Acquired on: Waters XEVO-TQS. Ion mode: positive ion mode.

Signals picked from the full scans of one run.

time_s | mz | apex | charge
566 | 760.363 | 1.1e7 | -
566 | 760.491 | 1.1e7 | -
566 | 760.811 | 9.6e6 | -
566 | 760.939 | 9.0e6 | -
566 | 761.003 | 8.8e6 | -
566 | 516.746 | 8.8e6 | -
570 | 798.895 | 8.9e6 | -
570 | 798.703 | 8.6e6 | -
573 | 516.682 | 1.2e7 | -
573 | 542.542 | 1.0e7 | -
573 | 832.178 | 9.2e6 | -
573 | 542.286 | 9.2e6 | -
573 | 542.606 | 9.0e6 | -
573 | 542.030 | 8.9e6 | -
573 | 542.094 | 8.8e6 | -
573 | 542.222 | 8.6e6 | -
576 | 831.922 | 1.1e7 | -
576 | 831.794 | 1.1e7 | -
576 | 832.114 | 1.1e7 | -
576 | 831.858 | 1.1e7 | -
576 | 831.730 | 9.9e6 | -
576 | 832.050 | 9.8e6 | -
576 | 542.414 | 9.7e6 | -
576 | 542.158 | 8.3e6 | -
576 | 832.434 | 8.0e6 | -
576 | 832.562 | 7.4e6 | -
579 | 571.347 | 8.4e6 | -
582 | 570.323 | 2.1e7 | -
582 | 570.387 | 2.1e7 | -
582 | 570.259 | 1.9e7 | -
582 | 570.771 | 1.5e7 | -
582 | 570.003 | 1.3e7 | -
582 | 569.875 | 8.1e6 | -
585 | 570.451 | 2.0e7 | -
585 | 570.515 | 1.8e7 | -
585 | 570.195 | 1.8e7 | -
585 | 570.131 | 1.7e7 | -
585 | 570.067 | 1.7e7 | -
585 | 570.579 | 1.7e7 | -
585 | 570.643 | 1.6e7 | -
585 | 570.707 | 1.5e7 | -
585 | 569.939 | 1.3e7 | -
585 | 570.835 | 1.2e7 | -
585 | 570.899 | 1.0e7 | -
585 | 571.219 | 9.5e6 | -
585 | 571.155 | 8.9e6 | -
585 | 571.411 | 8.8e6 | -
585 | 496.390 | 6.9e6 | -
588 | 571.539 | 1.1e7 | -
588 | 571.027 | 8.4e6 | -
592 | 752.362 | 1.1e7 | -
592 | 474.242 | 8.9e6 | -
595 | 577.620 | 7.8e6 | -
598 | 562.257 | 1.0e7 | -
598 | 446.525 | 8.0e6 | -
601 | 540.302 | 9.4e6 | -
601 | 609.561 | 6.7e6 | -
604 | 666.656 | 9.2e6 | -
604 | 606.552 | 7.7e6 | -
604 | 752.490 | 7.5e6 | -
607 | 752.426 | 1.1e7 | -
607 | 754.538 | 9.6e6 | -
607 | 474.370 | 9.3e6 | -
607 | 562.513 | 9.1e6 | -
607 | 610.201 | 8.8e6 | -
607 | 754.602 | 8.8e6 | -
607 | 610.329 | 8.5e6 | -
607 | 562.578 | 8.3e6 | -
611 | 754.474 | 1.2e7 | -
611 | 609.945 | 1.0e7 | -
611 | 794.735 | 1.0e7 | -
611 | 474.498 | 9.6e6 | -
611 | 610.265 | 9.2e6 | -
611 | 533.645 | 8.9e6 | -
614 | 797.935 | 1.1e7 | -
614 | 794.159 | 1.1e7 | -
614 | 808.304 | 1.0e7 | -
614 | 820.145 | 9.9e6 | -
614 | 794.670 | 9.8e6 | -
614 | 820.209 | 9.5e6 | -
614 | 820.593 | 8.8e6 | -
617 | 794.094 | 1.2e7 | -
617 | 794.478 | 1.2e7 | -
617 | 794.543 | 1.2e7 | -
617 | 794.607 | 1.1e7 | -
617 | 820.273 | 1.0e7 | -
617 | 820.465 | 1.0e7 | -
617 | 808.368 | 1.0e7 | -
617 | 606.232 | 9.1e6 | -
617 | 820.721 | 8.7e6 | -
617 | 820.657 | 8.0e6 | -
620 | 794.286 | 1.2e7 | -
620 | 794.414 | 1.2e7 | -
620 | 518.282 | 1.1e7 | -
620 | 808.176 | 1.1e7 | -
620 | 540.494 | 1.1e7 | -
620 | 822.705 | 1.0e7 | -
620 | 808.240 | 1.0e7 | -
620 | 609.881 | 1.0e7 | -
620 | 808.688 | 1.0e7 | -
